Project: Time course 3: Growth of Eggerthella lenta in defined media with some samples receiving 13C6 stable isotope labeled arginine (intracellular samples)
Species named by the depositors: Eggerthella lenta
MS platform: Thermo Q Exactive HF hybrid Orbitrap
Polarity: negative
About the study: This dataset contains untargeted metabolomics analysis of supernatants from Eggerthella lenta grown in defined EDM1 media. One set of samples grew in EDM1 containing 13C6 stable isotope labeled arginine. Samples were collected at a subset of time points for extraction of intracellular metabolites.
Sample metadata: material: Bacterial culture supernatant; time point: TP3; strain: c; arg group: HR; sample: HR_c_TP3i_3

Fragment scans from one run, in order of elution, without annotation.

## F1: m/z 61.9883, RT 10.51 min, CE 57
strong (>30%): 61.988

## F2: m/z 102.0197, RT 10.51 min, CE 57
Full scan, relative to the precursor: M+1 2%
strong (>30%): 99.926
medium (5-30%): 99.952

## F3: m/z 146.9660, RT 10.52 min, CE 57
strong (>30%): 61.988
medium (5-30%): 102.949 123.946

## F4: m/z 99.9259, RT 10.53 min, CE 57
strong (>30%): 99.926
weak (<5%): 91.787

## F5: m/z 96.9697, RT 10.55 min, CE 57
strong (>30%): 78.959
medium (5-30%): 96.970

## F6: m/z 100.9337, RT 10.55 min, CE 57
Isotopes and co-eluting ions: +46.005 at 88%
strong (>30%): 61.990

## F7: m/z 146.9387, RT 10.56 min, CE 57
strong (>30%): 61.988
medium (5-30%): 102.949 123.947
weak (<5%): 87.926

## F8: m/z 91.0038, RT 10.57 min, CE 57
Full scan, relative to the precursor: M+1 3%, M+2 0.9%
strong (>30%): 54.197 58.192 60.042 68.214 80.833 81.081

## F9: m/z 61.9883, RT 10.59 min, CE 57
strong (>30%): 61.988

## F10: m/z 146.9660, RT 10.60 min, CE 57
strong (>30%): 61.988
medium (5-30%): 87.925 102.949 123.946

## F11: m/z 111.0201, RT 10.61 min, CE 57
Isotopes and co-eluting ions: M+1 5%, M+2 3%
strong (>30%): 111.020
medium (5-30%): 53.512 54.589 90.189

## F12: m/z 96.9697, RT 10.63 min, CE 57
strong (>30%): 78.959
medium (5-30%): 96.970

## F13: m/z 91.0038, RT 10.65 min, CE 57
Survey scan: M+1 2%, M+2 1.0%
strong (>30%): 54.405 54.432 56.107 56.514 65.487 78.040

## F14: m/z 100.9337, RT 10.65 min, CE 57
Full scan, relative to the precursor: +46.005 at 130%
strong (>30%): 99.926
medium (5-30%): 100.926
weak (<5%): 100.904 100.946

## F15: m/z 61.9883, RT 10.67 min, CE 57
strong (>30%): 61.988

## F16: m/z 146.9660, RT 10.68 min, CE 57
strong (>30%): 61.988
medium (5-30%): 102.949 123.946
weak (<5%): 87.925

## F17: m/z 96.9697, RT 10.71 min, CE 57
strong (>30%): 78.959
medium (5-30%): 96.970

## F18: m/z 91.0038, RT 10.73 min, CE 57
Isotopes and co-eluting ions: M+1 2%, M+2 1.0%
strong (>30%): 51.056 52.982 56.897 56.972 58.057 70.018 71.935 75.889 76.060 85.906 86.931

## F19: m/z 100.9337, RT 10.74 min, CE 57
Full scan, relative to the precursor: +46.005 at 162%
strong (>30%): 50.095 52.076

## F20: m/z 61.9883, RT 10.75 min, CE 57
strong (>30%): 61.988

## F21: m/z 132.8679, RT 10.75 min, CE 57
strong (>30%): 132.868
weak (<5%): 85.772 93.453 99.640 112.451

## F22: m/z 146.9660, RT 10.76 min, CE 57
strong (>30%): 61.988
medium (5-30%): 87.925 102.949 123.946

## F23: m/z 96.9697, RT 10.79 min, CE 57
strong (>30%): 78.959
medium (5-30%): 96.970

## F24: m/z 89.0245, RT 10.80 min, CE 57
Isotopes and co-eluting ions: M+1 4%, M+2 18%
strong (>30%): 89.024
medium (5-30%): 56.082

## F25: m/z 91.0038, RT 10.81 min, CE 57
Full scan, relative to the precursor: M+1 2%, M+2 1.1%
strong (>30%): 75.997 89.036

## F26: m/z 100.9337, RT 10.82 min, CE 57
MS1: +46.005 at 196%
strong (>30%): 52.918

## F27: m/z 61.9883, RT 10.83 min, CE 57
strong (>30%): 61.988

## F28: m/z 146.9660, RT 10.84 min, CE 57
strong (>30%): 61.988
medium (5-30%): 102.949 123.947

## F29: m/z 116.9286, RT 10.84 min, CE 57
strong (>30%): 73.030 99.926 116.929
weak (<5%): 99.009 100.926

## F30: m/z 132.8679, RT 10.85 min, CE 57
strong (>30%): 132.868
weak (<5%): 54.546 65.135 67.591 98.922

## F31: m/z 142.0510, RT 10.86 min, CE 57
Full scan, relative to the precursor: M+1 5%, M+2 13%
strong (>30%): 54.032 76.818 142.051

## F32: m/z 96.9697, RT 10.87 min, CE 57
strong (>30%): 78.959
medium (5-30%): 96.970

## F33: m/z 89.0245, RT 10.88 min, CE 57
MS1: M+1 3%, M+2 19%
strong (>30%): 89.024
medium (5-30%): 76.116

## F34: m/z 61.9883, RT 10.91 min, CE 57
strong (>30%): 61.988

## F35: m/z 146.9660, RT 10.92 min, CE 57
strong (>30%): 61.988
medium (5-30%): 87.925 102.949 123.947

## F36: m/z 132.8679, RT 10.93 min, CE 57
strong (>30%): 132.868
weak (<5%): 75.797 83.932 83.988 89.443 97.710 98.162

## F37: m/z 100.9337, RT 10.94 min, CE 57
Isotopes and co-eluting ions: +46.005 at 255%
strong (>30%): 51.898

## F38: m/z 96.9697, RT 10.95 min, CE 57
strong (>30%): 78.959
medium (5-30%): 96.970

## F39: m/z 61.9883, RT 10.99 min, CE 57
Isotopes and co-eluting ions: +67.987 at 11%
strong (>30%): 61.988

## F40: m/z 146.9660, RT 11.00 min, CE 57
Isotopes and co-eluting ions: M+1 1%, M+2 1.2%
strong (>30%): 61.988
medium (5-30%): 102.949 123.946
weak (<5%): 87.925
